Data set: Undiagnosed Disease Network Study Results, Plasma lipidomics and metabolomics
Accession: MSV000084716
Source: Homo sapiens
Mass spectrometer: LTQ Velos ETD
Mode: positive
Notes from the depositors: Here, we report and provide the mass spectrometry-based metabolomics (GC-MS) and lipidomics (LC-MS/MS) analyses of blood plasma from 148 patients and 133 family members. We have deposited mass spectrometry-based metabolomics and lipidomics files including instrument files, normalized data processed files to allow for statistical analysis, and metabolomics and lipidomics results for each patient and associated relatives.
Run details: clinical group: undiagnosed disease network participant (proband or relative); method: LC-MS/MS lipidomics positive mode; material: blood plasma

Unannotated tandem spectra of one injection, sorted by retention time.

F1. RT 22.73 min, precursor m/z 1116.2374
mass_to_charge = [1099.0093,1082.9271,1081.2004,1067.1343,1008.9503,993.0329,978.8715,954.6119,905.0324,792.6921,630.5582,614.5515,612.6198,262.1995]
rel = [26,16,14,54,54,100,23,42,25,25,99,15,65,54]

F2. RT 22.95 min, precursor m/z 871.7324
mass_to_charge = [854.7314,853.7774,852.6224,839.6852,838.6207,826.7115,825.7240,813.5527,812.5166,809.7256,787.6411,689.8340,688.5891,612.7338]
rel = [21,24,26,7,19,14,17,100,50,14,30,24,29,20]

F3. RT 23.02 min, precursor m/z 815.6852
mass_to_charge = [797.5860,186.0770,184.9914,184.0203]
rel = [21,11,27,100]

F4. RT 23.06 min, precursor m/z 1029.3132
mass_to_charge = [312.0963,311.0970,281.0509,240.0770,239.0753,238.0795,237.0789,223.0634,221.0826,207.0677,163.0604]
rel = [3,4,2,4,22,40,100,4,3,4,5]

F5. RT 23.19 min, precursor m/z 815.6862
mass_to_charge = [797.6990,186.0181,185.0145,184.0307]
rel = [22,9,25,100]

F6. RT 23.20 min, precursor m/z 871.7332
mass_to_charge = [825.6091,804.2576,688.6187,666.5930,540.3658,269.1342,268.1301,204.7637,186.0771,185.0768,184.0730,124.9994,104.1067]
rel = [3,2,11,2,3,7,29,2,8,18,100,5,29]

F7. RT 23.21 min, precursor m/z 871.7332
mass_to_charge = [853.5952,852.7283,842.2925,835.6702,825.4911,813.5582,812.5417,811.6437,795.6422,787.5361,688.4874,269.1142,268.1163,183.9916]
rel = [28,28,17,19,43,80,99,24,21,43,30,34,100,19]

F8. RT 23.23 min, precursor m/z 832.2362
mass_to_charge = [415.0362,400.9841,359.0281,355.0693,341.0174,299.0612,285.0094,281.0509,266.9987,239.0948,225.0426,221.0841,149.0447,147.0655]
rel = [23,14,13,100,28,25,15,53,14,11,13,50,25,13]

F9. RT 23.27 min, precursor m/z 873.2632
mass_to_charge = [854.5517,826.7593,823.6506,814.4918,813.6211,749.0674,732.5289,711.4175,689.8129,618.5263,616.3691,579.6099,309.2353,270.2598]
rel = [11,15,16,27,100,9,4,3,3,10,8,10,7,9]

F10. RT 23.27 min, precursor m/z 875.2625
mass_to_charge = [858.1562,838.6931,836.8171,825.7542,822.3834,818.7188,816.6177,815.5302,733.6410,712.6196,575.6565,550.4375,298.8552,184.0668]
rel = [6,6,10,16,11,12,59,100,10,7,9,13,8,93]

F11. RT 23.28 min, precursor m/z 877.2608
mass_to_charge = [868.9504,848.1899,841.4180,819.8833,818.6043,817.6038,693.5131,617.7522,589.9207,554.4337,513.2775,349.3365,185.0429,184.0544]
rel = [10,17,13,9,12,31,17,9,10,9,9,8,9,100]

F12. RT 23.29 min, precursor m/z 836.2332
mass_to_charge = [776.5903,653.6028,652.5981,358.0664,357.0669,356.0693,355.0685,343.0154,283.0469,281.0503,223.0804,221.0837,149.0443,146.9812]
rel = [38,26,100,15,43,22,21,12,20,17,13,28,19,12]

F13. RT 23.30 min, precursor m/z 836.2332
mass_to_charge = [777.5247,776.5579,652.5914,507.0474,505.0566,431.0364,359.0728,358.0356,357.0410,356.0433,355.0121,283.0064,282.0363,281.0128]
rel = [49,100,5,6,7,6,13,21,52,25,25,11,6,8]

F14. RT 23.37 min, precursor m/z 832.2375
mass_to_charge = [415.0360,400.9841,359.0280,355.0693,341.0175,299.0612,285.0093,281.0508,266.9987,239.0947,225.0425,221.0841,149.0447,147.0653]
rel = [23,13,14,100,29,25,15,51,13,11,13,49,26,13]

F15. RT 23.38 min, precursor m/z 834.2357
mass_to_charge = [417.0338,357.0670,356.0702,355.0690,341.0170,299.0607,285.0091,283.0479,282.0518,281.0505,225.0421,221.0839,149.0446,147.0655]
rel = [21,66,46,100,29,31,19,24,24,67,19,73,47,22]

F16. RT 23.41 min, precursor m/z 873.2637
mass_to_charge = [856.5239,855.6933,854.7727,838.2427,835.6478,829.3857,814.4363,813.5157,812.6785,805.1122,789.3733,778.5757,731.8496,551.4223]
rel = [19,50,7,21,16,11,41,79,100,10,7,7,12,8]

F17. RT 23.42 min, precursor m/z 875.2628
mass_to_charge = [857.6270,845.4316,816.6252,815.5760,795.5745,783.6727,741.4053,692.5717,575.4850,528.3288,466.1989,411.3842,314.2183,183.9397]
rel = [3,7,77,100,17,4,3,7,4,14,3,3,4,10]

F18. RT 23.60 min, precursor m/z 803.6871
mass_to_charge = [785.6727,784.6944,186.0478,185.0271,184.0395]
rel = [11,7,6,19,100]

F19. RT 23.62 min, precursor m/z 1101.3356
mass_to_charge = [311.0974,239.0754,238.0794,237.0790,225.0429,223.0632,207.0682,163.0601,149.0447]
rel = [6,13,24,100,2,6,4,5,2]

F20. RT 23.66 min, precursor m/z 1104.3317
mass_to_charge = [313.0948,312.0987,311.0964,281.0508,240.0764,239.0755,238.0796,237.0790,225.0549,223.0628,207.0687,163.0602]
rel = [3,2,4,2,6,35,36,100,3,5,5,5]

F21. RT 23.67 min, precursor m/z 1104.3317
mass_to_charge = [1055.1987,1054.5793,1053.2898,833.1497,832.1433,831.3062,239.0698,238.0753,237.0202]
rel = [100,36,4,3,3,3,2,3,7]

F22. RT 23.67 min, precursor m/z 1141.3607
mass_to_charge = [1123.3302,1082.7671,1080.9021,1057.4703,1053.1534,1038.5344,993.8733,979.1969,900.4853,874.3643,832.5642,811.4467,664.5418,609.1230]
rel = [39,93,33,25,67,28,35,74,20,43,26,39,100,33]

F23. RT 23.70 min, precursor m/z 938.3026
mass_to_charge = [311.0972,281.0506,239.0753,238.0794,237.0789,223.0636,221.0842,207.0684,163.0600]
rel = [5,2,18,24,100,3,3,3,2]

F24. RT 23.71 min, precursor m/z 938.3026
mass_to_charge = [609.2047,608.2722,461.1337,445.0486,371.2349,355.0673,313.0186,312.1591,311.0229,266.9892,238.9968,238.0379,237.0389,207.0289]
rel = [4,3,3,5,7,5,5,6,11,4,27,24,100,3]

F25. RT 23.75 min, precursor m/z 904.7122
mass_to_charge = [886.6315,885.6464,868.6339,846.5724,845.5872,844.6775,843.6236,822.7470,721.7416,618.5798,592.5195,184.0374]
rel = [5,3,5,5,16,27,5,2,3,4,5,100]

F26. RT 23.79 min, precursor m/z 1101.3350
mass_to_charge = [312.0990,311.0971,239.0752,238.0794,237.0789,223.0631,207.0679,163.0597]
rel = [3,6,14,23,100,6,5,6]

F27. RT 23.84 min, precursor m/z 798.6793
mass_to_charge = [747.5140,644.7800,615.6241,423.4887,264.2682,250.2522,185.0765,184.0730]
rel = [5,2,5,2,25,3,8,100]

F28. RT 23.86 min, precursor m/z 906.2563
mass_to_charge = [429.0883,415.0363,400.9838,359.0280,355.0693,341.0173,299.0610,285.0092,281.0508,266.9987,225.0425,221.0840,149.0446,147.0654]
rel = [32,22,21,50,100,96,27,23,57,18,31,75,38,21]

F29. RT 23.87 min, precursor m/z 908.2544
mass_to_charge = [429.0888,359.0284,357.0669,356.0701,355.0694,343.0157,342.0181,341.0173,299.0612,281.0508,225.0426,221.0841,149.0447,147.0654]
rel = [25,46,52,42,88,45,37,87,30,63,40,100,54,32]

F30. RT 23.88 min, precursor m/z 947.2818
mass_to_charge = [929.7792,928.8245,911.3375,897.7047,889.6855,888.7748,887.4193,886.6262,865.8621,806.5259,793.5455,783.4200,643.7971,619.5267]
rel = [43,28,46,39,100,18,30,12,9,10,16,19,8,11]

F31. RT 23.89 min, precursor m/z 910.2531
mass_to_charge = [431.0864,361.0253,357.0669,356.0697,355.0692,343.0150,342.0182,341.0168,283.0482,281.0508,223.0803,222.0844,221.0840,149.0446]
rel = [38,52,95,52,73,87,57,66,43,58,51,43,100,70]

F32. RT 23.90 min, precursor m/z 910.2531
mass_to_charge = [433.0360,432.0464,431.0562,430.0536,429.0413,359.0405,358.0610,357.0511,356.0676,355.0571,343.0154,341.9833,340.9951,283.0479]
rel = [41,47,100,50,41,14,20,60,32,31,24,15,20,11]

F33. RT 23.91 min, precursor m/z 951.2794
mass_to_charge = [933.7019,914.6031,899.5750,893.6196,892.6501,891.7134,890.7081,867.8284,866.6819,865.5997,863.0598,548.4548,523.4420,357.3549]
rel = [17,26,21,27,34,23,28,35,96,100,27,17,20,17]

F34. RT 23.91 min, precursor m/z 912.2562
mass_to_charge = [897.1908,896.1806,221.0841]
rel = [100,73,76]

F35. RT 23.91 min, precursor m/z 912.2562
mass_to_charge = [434.0073,432.9974,431.9944,431.0002,430.0071,429.0289,359.0003,358.0004,356.9995,356.0104,355.0174,344.9498,343.9516,342.9482]
rel = [34,87,90,100,38,21,41,32,64,28,21,17,20,31]

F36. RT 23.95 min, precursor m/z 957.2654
mass_to_charge = [911.6652,910.6635,898.0889,866.0384,690.2652,654.5900,632.6276,616.6364,282.2795,265.2708,264.2681,252.2681,228.1767,184.0729]
rel = [6,5,4,4,3,5,7,5,11,10,100,11,3,5]

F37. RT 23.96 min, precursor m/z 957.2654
mass_to_charge = [939.6746,938.6956,911.6033,910.6844,896.4951,839.7212,838.6018,837.5905,633.6115,632.5551,615.6379,614.5841,265.2400,264.1816]
rel = [17,19,15,42,13,11,16,39,31,92,31,100,11,65]

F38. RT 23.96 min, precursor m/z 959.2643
mass_to_charge = [941.7240,940.7417,929.7076,912.7288,900.7475,899.8870,883.8002,840.5177,838.7134,633.6385,616.5449,615.6601,469.4522,264.2217]
rel = [100,92,16,28,61,93,24,38,21,30,19,20,20,27]

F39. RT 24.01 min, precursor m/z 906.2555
mass_to_charge = [429.0880,415.0355,359.0280,355.0693,341.0172,299.0609,285.0094,281.0508,225.0424,221.0840,207.0320,184.0731,149.0446,147.0653]
rel = [31,20,41,100,89,26,20,54,30,72,17,40,35,19]

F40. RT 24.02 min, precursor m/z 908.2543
mass_to_charge = [361.0248,359.0287,357.0667,356.0707,355.0690,343.0147,342.0173,341.0169,299.0608,281.0508,225.0426,221.0839,149.0444,147.0655]
rel = [31,56,57,51,99,53,50,92,38,64,40,100,64,35]

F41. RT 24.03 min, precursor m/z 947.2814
mass_to_charge = [930.4709,929.7661,928.4371,925.5829,911.6856,910.7521,887.6259,844.4897,821.5366,815.7301,808.5934,708.8885,564.2956,466.6967]
rel = [8,8,4,5,5,12,5,12,10,100,11,3,8,5]

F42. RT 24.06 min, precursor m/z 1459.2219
mass_to_charge = [1427.0404,1425.1776,1411.0444,1337.1565,1335.1284,1322.9507,1294.7933,1256.8702,1248.8956,1234.9629,1234.0322,1184.8457,1100.9458,1012.7336]
rel = [49,84,100,93,17,72,29,22,35,73,18,21,20,15]

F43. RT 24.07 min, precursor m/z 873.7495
mass_to_charge = [856.5680,855.6060,844.2797,837.7642,815.5970,814.6556,779.8285,690.3134,615.7172,600.6420,599.4716,526.2877,518.8392,185.0876]
rel = [100,75,64,43,99,35,23,36,31,22,24,19,34,39]

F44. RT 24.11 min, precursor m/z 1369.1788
mass_to_charge = [1351.9794,1337.0940,1335.9552,1335.2804,1247.8611,1246.9347,1173.9214,1159.8787]
rel = [6,2,100,21,36,3,5,4]

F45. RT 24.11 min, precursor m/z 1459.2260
mass_to_charge = [1426.0874,1424.0785,1409.9600,1352.1299,1336.0098,1322.0603,1321.3557,1262.0985,1247.9532,1247.1930,1233.9828,1174.0048,1160.0190,1159.0911]
rel = [15,22,37,18,100,52,9,5,26,5,27,4,10,5]

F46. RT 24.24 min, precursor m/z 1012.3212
mass_to_charge = [311.0973,281.0502,239.0757,238.0794,237.0790,223.0643,221.0848,207.0676]
rel = [6,2,15,24,100,4,3,3]

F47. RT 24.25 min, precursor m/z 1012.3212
mass_to_charge = [979.3885,683.1601,461.0733,445.1511,385.1603,371.0361,356.1050,355.1446,312.1667,311.1955,239.1426,238.0890,237.0607,207.1716]
rel = [5,5,5,6,8,10,5,8,5,12,23,33,100,5]

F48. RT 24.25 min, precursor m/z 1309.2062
mass_to_charge = [1292.8793,1276.8910,1188.9410,1188.1051,1114.9825,1100.9879,1100.1367,1026.8616]
rel = [14,100,32,6,5,9,3,2]

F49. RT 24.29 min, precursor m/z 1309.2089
mass_to_charge = [1291.8895,1276.7507,1275.8654,1202.0625,1187.8766,1186.9320,1113.8448,1099.8477,1098.8159,1025.9111,1011.6732]
rel = [28,4,100,2,50,7,9,14,3,4,3]

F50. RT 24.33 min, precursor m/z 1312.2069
mass_to_charge = [1295.0204,1294.0404,1279.0315,1278.3362,1204.8837,1190.8405,1189.1915,1117.0066,1115.8627,1102.9874,1102.0471,1100.9799,1028.9186,1028.0758]
rel = [30,3,100,24,7,70,7,8,3,12,9,3,3,2]

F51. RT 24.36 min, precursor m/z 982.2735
mass_to_charge = [359.0279,356.0700,355.0692,343.0153,342.0176,341.0172,299.0610,282.0512,281.0508,225.0425,221.0840,207.0320,149.0446,147.0654]
rel = [40,28,64,32,38,83,47,32,96,46,100,29,74,37]

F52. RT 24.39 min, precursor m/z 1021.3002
mass_to_charge = [1005.1485,1002.8287,983.7901,936.6703,902.7147,867.4722,852.0291,712.6632,346.2617]
rel = [23,40,81,82,100,13,19,30,57]

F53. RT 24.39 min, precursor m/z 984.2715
mass_to_charge = [361.0255,357.0665,355.0690,343.0146,342.0175,341.0171,299.0604,283.0472,282.0508,281.0505,225.0423,221.0837,149.0444,147.0653]
rel = [44,50,56,74,43,63,48,63,52,100,52,99,78,50]

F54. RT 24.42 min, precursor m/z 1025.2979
mass_to_charge = [996.8062,987.8458,911.4025,909.2990,887.2789,839.7364,742.6981]
rel = [16,100,22,38,31,81,25]

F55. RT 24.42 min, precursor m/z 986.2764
mass_to_charge = [507.0192,506.0534,505.0367,433.0185,432.0154,431.0365,430.0409,358.0375,357.0854,342.9304,283.9928,282.9952,281.9897,281.0150]
rel = [68,57,51,72,78,100,39,30,41,36,43,88,40,51]

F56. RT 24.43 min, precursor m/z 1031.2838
mass_to_charge = [1013.8023,1012.7673,995.7863,984.8802,973.5604,972.3145,971.2711,942.7586,851.7795,837.6365,764.2786,750.6469,541.4516,429.3192]
rel = [52,81,53,59,57,100,76,33,37,61,46,63,29,32]

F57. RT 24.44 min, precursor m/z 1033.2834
mass_to_charge = [1015.5951,1001.0056,999.6312,997.5784,991.7276,984.8088,983.7385,974.7449,973.4337,893.7996,870.4691,839.8106,837.5407,728.4672]
rel = [22,18,100,24,18,20,27,26,12,16,11,13,27,13]

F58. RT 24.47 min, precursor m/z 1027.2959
mass_to_charge = [1009.0190,1000.4739,991.7720,971.5398,969.7728,968.7769,967.4557,942.5802,938.9652,912.3859,911.6534,909.7257,852.7868,851.7667]
rel = [18,16,20,47,24,30,37,42,39,19,62,100,18,84]

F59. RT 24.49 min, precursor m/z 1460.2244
mass_to_charge = [1428.1718,1426.1406,1412.0632,1403.3646,1401.8188,1338.7544,1338.0912,1336.1340,1328.8383,1323.9720,1249.2100,1176.6440,1147.1030,462.0196]
rel = [77,97,93,25,25,32,100,27,25,64,26,24,33,27]

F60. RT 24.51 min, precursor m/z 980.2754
mass_to_charge = [429.0871,415.0362,359.0277,355.0692,341.0172,299.0609,285.0090,281.0507,239.0948,225.0424,221.0839,207.0319,149.0446,147.0654]
rel = [23,39,47,80,97,50,21,100,22,42,91,24,61,28]

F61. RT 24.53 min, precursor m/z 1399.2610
mass_to_charge = [1366.9012,1365.0651,1363.9221,1350.8839,1293.0817,1292.1378,1291.1262,1276.9495,1275.6060,1263.0552,1189.0862,1188.1229,1175.0295,1101.0179]
rel = [5,16,6,17,24,11,5,100,7,12,25,7,8,8]

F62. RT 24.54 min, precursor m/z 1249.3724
mass_to_charge = [1209.7869,1114.0023,993.7001,721.2316,532.3612,311.0977,281.0496,261.7806,239.0750,238.0798,237.0790,223.0634,207.0675,163.0604]
rel = [3,3,3,3,3,7,5,3,13,20,100,8,5,5]

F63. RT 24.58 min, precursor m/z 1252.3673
mass_to_charge = [1195.5991,1002.6820,791.9326,681.8760,608.4838,582.2381,341.0164,239.0751,238.0801,237.0789,207.0674,163.0599,159.8342,149.0437]
rel = [4,4,4,5,5,4,5,25,36,100,8,5,5,6]

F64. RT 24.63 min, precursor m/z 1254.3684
mass_to_charge = [1221.0609,1205.0698,1203.1895,983.2491]
rel = [4,100,3,3]

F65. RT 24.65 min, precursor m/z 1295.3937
mass_to_charge = [1279.4949,1277.1094,1276.1688,1246.0878,1236.9338,1210.5375,1206.8792,1159.2603,1043.7192,1042.9744,1038.2999,659.6219,658.6594,354.9852]
rel = [14,39,16,25,18,30,14,21,16,20,14,43,100,14]

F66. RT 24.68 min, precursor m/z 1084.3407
mass_to_charge = [904.2211,608.2347,459.1327,446.2275,429.1934,385.1377,371.1813,356.1167,355.1497,312.0785,311.0834,281.0300,238.0578,237.0690]
rel = [5,7,5,6,5,5,6,6,13,7,20,7,29,100]

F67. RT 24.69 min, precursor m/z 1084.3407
mass_to_charge = [755.0590,681.0974,607.0701,532.9681,459.1000,445.0925,428.9786,385.0090,371.0089,354.9657,340.9247,311.0179,280.9180,236.9521]
rel = [6,8,9,5,6,5,9,6,10,10,7,15,6,100]

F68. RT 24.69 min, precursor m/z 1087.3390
mass_to_charge = [311.0971,281.0512,240.0781,239.0757,238.0795,237.0791,225.0437,224.0640,223.0637,221.0845,207.0684,207.0317,163.0604]
rel = [5,3,3,23,38,100,3,2,5,3,4,2,3]

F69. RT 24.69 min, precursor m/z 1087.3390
mass_to_charge = [1055.1373,609.0859,536.1265,371.1189,357.0804,356.0193,341.9667,340.9682,313.0464,311.9984,311.0426,239.0269,237.9789,237.0210]
rel = [8,12,9,13,11,11,11,7,14,7,19,43,47,100]

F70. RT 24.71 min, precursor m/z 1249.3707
mass_to_charge = [1233.0219,1217.0093,1216.2028,1201.1416,1200.0701,1143.0487,1129.0137,1040.8466,979.1559]
rel = [4,14,3,100,12,2,4,2,5]

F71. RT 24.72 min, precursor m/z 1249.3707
mass_to_charge = [1232.0604,1215.9559,1200.1562,1199.3606,1142.0029,1128.0708,1054.0552,978.1605,977.2170,904.5212,311.0883]
rel = [4,15,100,20,2,7,4,7,2,3,3]

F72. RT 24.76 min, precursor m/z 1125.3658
mass_to_charge = [1108.8304,1096.7744,1090.6245,1087.5133,1078.8215,1075.8766,1068.6700,1067.6813,1066.7621,1041.9136,984.0964,964.6546,942.9228,413.2068]
rel = [100,43,44,33,44,69,87,53,93,48,32,35,31,32]

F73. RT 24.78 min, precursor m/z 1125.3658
mass_to_charge = [1107.6149,1106.8774,1082.3762,1077.8982,1075.9623,1067.4874,1066.6305,1065.8092,1064.9513,1040.6011,1009.4974,1007.3506,982.6392,941.8638]
rel = [100,39,15,16,17,50,30,75,23,21,18,31,23,16]

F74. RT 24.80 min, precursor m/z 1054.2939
mass_to_charge = [359.0279,356.0701,355.0694,342.0177,341.0172,299.0613,285.0096,282.0513,281.0507,266.9984,225.0426,221.0841,149.0446,147.0655]
rel = [33,49,97,30,67,50,28,32,100,26,44,94,63,33]

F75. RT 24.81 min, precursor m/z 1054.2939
mass_to_charge = [415.0363,359.0283,355.0694,341.0175,299.0612,285.0095,281.0509,266.9988,239.0948,225.0427,221.0842,207.0321,149.0447,147.0656]
rel = [33,35,100,68,46,27,92,23,19,37,88,22,47,27]

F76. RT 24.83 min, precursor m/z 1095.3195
mass_to_charge = [1077.3171,1075.6956,1058.4875,1027.5382,925.5112,879.8051,843.8050,816.6113,789.7956,728.7575,708.4364,431.2057,352.3944,221.9191]
rel = [100,98,39,49,36,93,58,48,68,55,39,39,41,74]

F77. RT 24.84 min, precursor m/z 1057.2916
mass_to_charge = [357.0663,356.0699,355.0692,342.0177,341.0170,299.0612,283.0488,282.0507,281.0509,225.0425,222.0842,221.0839,149.0446,147.0654]
rel = [37,47,69,40,42,42,30,36,89,38,31,100,75,30]

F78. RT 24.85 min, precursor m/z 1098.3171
mass_to_charge = [1062.0929,1040.7098,1039.7412,1038.6200,1037.9985,1007.5349,979.3239,978.5409,966.7258,866.9525,766.6168]
rel = [17,38,100,91,13,51,64,34,24,89,35]

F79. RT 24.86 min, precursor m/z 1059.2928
mass_to_charge = [357.0672,356.0702,355.0694,343.0151,341.0171,283.0481,282.0515,281.0508,225.0426,223.0805,222.0845,221.0841,149.0447,147.0654]
rel = [78,55,56,50,39,64,51,75,38,49,46,100,73,43]

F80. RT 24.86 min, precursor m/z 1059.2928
mass_to_charge = [506.0417,505.0414,432.0255,431.0399,430.0367,359.0956,358.0275,357.0350,356.0350,355.0494,283.0058,281.9949,281.0023,266.9879]
rel = [30,26,26,44,28,27,57,100,64,64,40,31,39,20]

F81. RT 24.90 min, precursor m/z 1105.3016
mass_to_charge = [1088.7709,1087.8591,1075.8809,1075.0134,1073.5197,1046.8069,990.9308,988.7244,987.7011,964.7756,905.8694,825.8664,799.8305,673.7023]
rel = [39,28,54,100,36,56,32,40,28,26,53,41,27,60]

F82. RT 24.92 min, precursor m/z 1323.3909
mass_to_charge = [687.3006,429.1087,376.0645,311.0952,281.0527,239.0751,238.0799,237.0790,225.0439,223.0634,221.0844,207.0686,163.0601,149.0453]
rel = [2,2,2,5,5,8,22,100,4,10,3,6,5,4]

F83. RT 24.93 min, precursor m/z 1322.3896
mass_to_charge = [1273.3038,1272.6508,1051.2627,977.1841,829.1843,755.1831,607.1440]
rel = [100,35,14,4,3,2,2]

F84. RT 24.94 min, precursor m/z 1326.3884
mass_to_charge = [689.2278,658.7955,312.0946,311.1006,249.8587,239.0757,238.0802,237.0793,225.0446,223.0641,207.0676,171.0950,163.0607,118.8476]
rel = [3,3,3,6,3,23,28,100,3,6,6,3,3,3]

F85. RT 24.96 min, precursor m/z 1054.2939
mass_to_charge = [415.0358,400.9838,359.0281,355.0691,341.0172,299.0609,285.0096,281.0506,266.9981,225.0425,221.0839,207.0320,149.0445,147.0654]
rel = [38,21,30,100,71,49,29,95,24,39,93,23,58,28]

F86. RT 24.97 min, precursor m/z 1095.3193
mass_to_charge = [1078.6368,1076.6672,1074.6820,1056.0427,1052.6921,1038.9014,1033.8717,921.6202,919.3681,881.5248,837.5750,836.7073,787.5358,696.4942]
rel = [45,60,25,32,100,22,72,20,34,26,58,20,25,24]

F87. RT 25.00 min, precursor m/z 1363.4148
mass_to_charge = [1345.8099,1344.6477,1308.0111,1302.9795,1301.6128,1278.6152,1277.8931,1275.1157,1187.1858,1159.7170,1131.4146,1102.2754,1096.3204,752.5076]
rel = [90,81,100,62,34,66,63,74,69,25,45,54,34,53]

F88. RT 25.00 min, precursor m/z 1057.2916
mass_to_charge = [357.0666,356.0695,355.0693,343.0141,342.0173,341.0171,299.0611,282.0518,281.0505,225.0429,222.0846,221.0840,149.0447,147.0658]
rel = [48,33,66,28,29,47,46,32,84,40,33,100,56,30]

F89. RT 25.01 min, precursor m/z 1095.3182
mass_to_charge = [1079.9443,1078.6957,1077.7566,1077.0381,1075.7887,1055.5291,1038.6500,843.6490,789.2217,786.5909,785.5138,732.0752,673.8002,430.1624]
rel = [29,57,100,43,74,20,50,20,33,47,25,50,21,31]

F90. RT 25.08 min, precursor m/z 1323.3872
mass_to_charge = [1275.1555,1274.5056,1053.1049,1052.2856,979.1359,674.5877,673.5218,672.5179]
rel = [100,31,8,3,3,15,28,16]

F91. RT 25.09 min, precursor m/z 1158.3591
mass_to_charge = [1126.3051,1051.8328,978.2441,830.3386,607.2830,534.1371,533.2714,459.1708,385.0847,355.1330,341.0225,311.2026,238.1295,237.1520]
rel = [16,17,20,16,17,14,17,17,17,41,21,36,21,100]
